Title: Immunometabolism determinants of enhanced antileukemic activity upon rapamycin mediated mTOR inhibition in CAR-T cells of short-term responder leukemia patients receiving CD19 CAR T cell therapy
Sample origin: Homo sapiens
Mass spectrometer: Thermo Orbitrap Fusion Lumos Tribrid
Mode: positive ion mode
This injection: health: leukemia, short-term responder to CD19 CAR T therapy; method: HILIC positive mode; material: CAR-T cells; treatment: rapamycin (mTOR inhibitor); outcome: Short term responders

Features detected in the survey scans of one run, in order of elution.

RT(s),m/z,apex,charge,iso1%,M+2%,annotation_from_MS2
241,124.087,2.1e6,-,-,-,
243,124.087,2.1e6,-,-,-,
249,124.087,2.2e6,-,-,-,
252,103.131,2.9e6,-,-,-,
255,125.107,3.1e6,-,-,-,C7H13N2+
255,124.087,2.2e6,-,-,-,
256,103.131,3.0e6,-,-,-,
259,103.131,2.9e6,-,-,-,
263,103.131,3.1e6,-,-,-,
264,102.128,4.7e7,1,7,-,C6H16N+
264,125.107,3.0e6,-,-,-,C7H13N2+
267,74.096,8.7e6,-,-,-,
270,74.096,9.1e6,-,-,-,
274,144.982,5.9e7,-,-,-,
274,146.980,2.7e7,-,-,-,
274,103.955,1.8e6,-,-,-,
277,103.131,3.1e6,-,-,-,
280,74.096,9.3e6,-,-,-,
283,74.096,9.9e6,-,-,-,
283,103.131,3.2e6,-,-,-,
284,74.096,9.3e6,-,-,-,
284,103.131,2.9e6,-,-,-,
286,124.087,2.3e6,-,-,-,
288,102.128,4.9e7,1,6,-,C6H16N+
288,74.096,1.0e7,-,-,-,
290,124.087,2.2e6,-,-,-,
290,121.966,1.9e6,-,-,-,
294,74.096,9.7e6,-,-,-,
296,74.096,1.1e7,-,-,-,
296,130.159,2.0e6,-,-,-,
296,766.574,1.6e6,1,44,-,PC O-36:5; C44H80NO7P [M+H]+
297,103.131,3.1e6,-,-,-,
298,125.107,3.0e6,-,-,-,C7H13N2+
300,103.131,3.2e6,-,-,-,
300,834.600,2.4e6,-,-,-,PC 40:6; C48H84NO8P [M+H]+
300,832.585,1.7e6,1,49,-,PC 40:7; C48H82NO8P [M+H]+
302,124.087,2.2e6,-,-,-,
302,836.615,2.1e6,-,-,-,
302,83.060,2.3e6,-,-,-,
303,796.621,1.9e6,1,58,24,
303,122.096,4.7e6,-,-,-,C8H12N+
303,125.107,3.0e6,-,-,-,C7H13N2+
304,794.605,1.7e6,1,54,-,PC O-38:5; C46H84NO7P [M+H]+
305,811.604,5.8e6,-,-,-,
306,124.087,2.1e6,-,-,-,
307,102.128,4.6e7,1,0,-,C6H16N+
307,810.600,1.2e7,-,-,-,PC 38:4; C46H84NO8P [M+H]+
308,808.585,8.4e6,1,51,-,
308,86.060,2.0e6,-,-,-,C4H8NO+
309,74.096,1.1e7,-,-,-,
310,74.096,1.2e7,-,-,-,
310,776.558,2.0e6,1,51,-,C45H79NO7P+
311,122.096,4.6e6,-,-,-,C8H12N+
312,806.569,2.4e6,1,47,-,PC 38:6; C46H80NO8P [M+H]+
313,769.594,1.8e6,-,-,-,
315,86.060,2.0e6,-,-,-,C4H8NO+
315,122.096,4.5e6,-,-,-,C8H12N+
315,768.590,3.5e6,-,-,-,PC O-36:4; C44H82NO7P [M+H]+
315,125.107,3.0e6,-,-,-,C7H13N2+
316,83.060,2.3e6,-,-,-,
316,130.159,1.8e6,-,-,-,
318,122.096,4.4e6,-,-,-,C8H12N+
318,782.569,1.2e7,1,48,-,
318,74.096,1.2e7,-,-,-,
318,752.558,5.3e6,1,50,-,
318,814.630,3.1e6,1,50,30,PC 38:2; C46H88NO8P [M+H]+
318,86.060,2.4e6,-,-,-,C4H8NO+
318,778.573,1.8e6,1,51,-,C45H81NO7P+
319,812.614,4.5e6,1,48,-,PC 38:3; C46H86NO8P [M+H]+
319,102.128,5.6e7,1,0,-,C6H16N+
320,750.543,3.8e6,1,45,-,C43H77NO7P+
321,130.159,1.8e6,-,-,-,
321,103.131,3.7e6,-,-,-,
323,125.107,2.8e6,-,-,-,C7H13N2+
323,130.159,1.8e6,-,-,-,
323,114.066,1.2e7,-,-,-,
323,86.060,2.6e6,-,-,-,C4H8NO+
324,74.096,1.3e7,-,-,-,
324,122.096,4.6e6,-,-,-,C8H12N+
324,83.060,2.3e6,-,-,-,
324,102.128,5.2e7,1,0,-,C6H16N+
324,748.527,3.2e6,-,-,-,
324,124.087,2.0e6,-,-,-,
327,102.128,5.3e7,1,0,-,C6H16N+
327,122.096,4.8e6,-,-,-,C8H12N+
328,74.096,1.4e7,-,-,-,
328,125.107,3.0e6,-,-,-,C7H13N2+
328,786.600,2.2e7,1,52,-,PC 36:2; C44H84NO8P [M+H]+
328,788.615,1.6e7,1,47,-,PC 36:1; C44H86NO8P [M+H]+
328,724.528,7.0e6,1,51,-,C41H74NO7P [M+H]+
328,785.588,3.5e6,-,-,-,
328,130.159,2.1e6,-,-,-,
328,137.046,2.0e6,-,-,-,
329,74.096,1.4e7,-,-,-,
330,790.622,2.1e6,-,-,-,
330,268.104,1.8e6,-,-,-,
330,784.584,6.7e6,-,-,-,
331,103.955,1.7e6,-,-,-,
332,83.060,2.3e6,-,-,-,
334,125.107,2.8e6,-,-,-,C7H13N2+
335,746.606,6.1e6,1,51,-,
335,86.060,3.3e6,-,-,-,C4H8NO+
335,718.574,2.7e6,-,-,-,PC O-32:1; C40H80NO7P [M+H]+
335,774.600,2.5e6,1,47,-,
336,74.096,1.4e7,1,5,-,
338,125.107,2.8e6,-,-,-,C7H13N2+
338,137.046,6.8e7,1,6,-,
340,760.585,5.6e7,1,46,-,PC 34:1; C42H82NO8P [M+H]+
340,758.569,6.8e6,1,46,-,PC 34:2; C42H80NO8P [M+H]+
340,748.618,1.7e6,1,36,14,
340,86.060,3.8e6,-,-,-,C4H8NO+
341,137.046,6.3e7,-,-,-,
341,102.128,2.2e7,-,-,-,C6H16N+
341,83.060,2.3e6,-,-,-,
341,124.087,1.9e6,-,-,-,
343,762.594,8.7e6,-,-,-,
344,763.600,2.6e6,-,-,-,
345,83.060,2.4e6,-,-,-,
346,122.096,4.7e6,-,-,-,C8H12N+
346,74.096,1.5e7,-,-,-,
347,732.554,1.4e7,1,41,-,
347,125.107,2.8e6,-,-,-,C7H13N2+
347,792.553,2.1e6,1,44,-,C45H79NO8P+
348,122.096,4.8e6,-,-,-,C8H12N+
350,748.583,1.6e6,1,39,10,
352,720.590,4.9e6,1,44,12,PC O-32:0; C40H82NO7P [M+H]+
353,74.096,1.5e7,-,-,-,
353,768.553,7.5e6,1,46,-,
353,130.159,1.9e6,-,-,-,
353,122.096,4.7e6,-,-,-,C8H12N+
353,83.060,2.2e6,-,-,-,
355,74.096,1.4e7,1,6,-,
355,794.568,1.7e6,1,49,-,PE 40:5; C45H80NO8P [M+H]+
356,734.569,2.7e7,1,46,11,
356,124.087,2.0e6,-,-,-,
357,766.537,2.0e6,-,-,-,PE 38:5; C43H76NO8P [M+H]+
358,702.543,2.4e6,1,36,-,C39H77NO7P+
358,122.096,4.8e6,-,-,-,C8H12N+
359,124.087,2.1e6,-,-,-,
361,122.096,4.6e6,-,-,-,C8H12N+
361,130.159,1.9e6,-,-,-,
363,720.553,3.2e6,1,40,10,PC 31:0; C39H78NO8P [M+H]+
363,125.107,3.0e6,-,-,-,C7H13N2+
364,692.559,2.7e6,-,-,-,PC O-30:0; C38H78NO7P [M+H]+
366,74.096,1.6e7,-,-,-,
366,130.159,2.0e6,-,-,-,
367,86.060,6.0e6,1,5,-,C4H8NO+
367,740.522,1.6e6,1,54,-,PE 36:4; C41H74NO8P [M+H]+
369,770.566,2.0e6,1,50,-,PE 38:3; C43H80NO8P [M+H]+
369,706.538,1.1e7,1,41,11,PC 30:0; C38H76NO8P [M+H]+
370,86.060,5.5e6,-,-,-,C4H8NO+
370,124.087,2.2e6,-,-,-,
372,83.060,2.2e6,-,-,-,
374,74.096,1.7e7,-,-,-,
374,130.159,2.0e6,1,12,-,
375,103.131,1.8e6,-,-,-,
379,744.554,6.1e6,-,-,-,
381,746.569,8.4e6,1,48,12,
381,745.557,2.7e6,-,-,-,
382,74.096,1.5e7,-,-,-,
383,74.096,1.6e7,1,5,-,
383,124.087,2.1e6,-,-,-,
383,111.055,1.8e6,-,-,-,C5H7N2O+
384,125.107,2.9e6,-,-,-,C7H13N2+
388,83.060,2.2e6,-,-,-,
389,102.128,4.2e7,1,0,-,C6H16N+
390,124.087,2.2e6,-,-,-,
392,74.096,1.6e7,-,-,-,
394,122.096,4.2e6,-,-,-,C8H12N+
396,102.128,4.6e7,-,-,-,C6H16N+
396,160.060,3.4e6,-,-,-,C6H10NO4+
397,718.538,5.3e6,1,43,-,PC 31:1; C39H76NO8P [M+H]+
397,125.107,3.0e6,-,-,-,C7H13N2+
397,130.159,2.2e6,-,-,-,
397,111.055,1.9e6,-,-,-,C5H7N2O+
399,124.087,2.2e6,-,-,-,
400,103.131,3.1e6,-,-,-,
404,103.131,2.7e6,-,-,-,
404,111.055,1.9e6,-,-,-,C5H7N2O+
404,120.081,1.6e6,-,-,-,
405,74.096,1.9e7,-,-,-,
409,124.087,2.3e6,-,-,-,
409,111.055,1.8e6,-,-,-,C5H7N2O+
410,122.096,3.8e6,-,-,-,C8H12N+
412,86.060,2.5e6,-,-,-,C4H8NO+
413,74.096,2.2e7,1,4,-,
413,130.159,2.1e6,-,-,-,
415,74.096,2.1e7,-,-,-,
419,120.081,3.0e6,-,-,-,
419,124.087,2.2e6,-,-,-,
419,103.131,2.9e6,-,-,-,
419,159.076,1.8e6,1,10,-,
421,124.087,2.1e6,-,-,-,
422,74.096,1.8e7,-,-,-,
422,813.684,1.7e6,1,54,-,SM 42:2;O2; C47H93N2O6P [M+H]+
422,87.055,2.7e6,-,-,-,C3H7N2O+
422,136.095,2.2e6,-,-,-,
423,158.154,2.6e6,1,10,-,
425,124.087,1.8e6,-,-,-,
426,87.055,5.0e6,1,2,-,C3H7N2O+
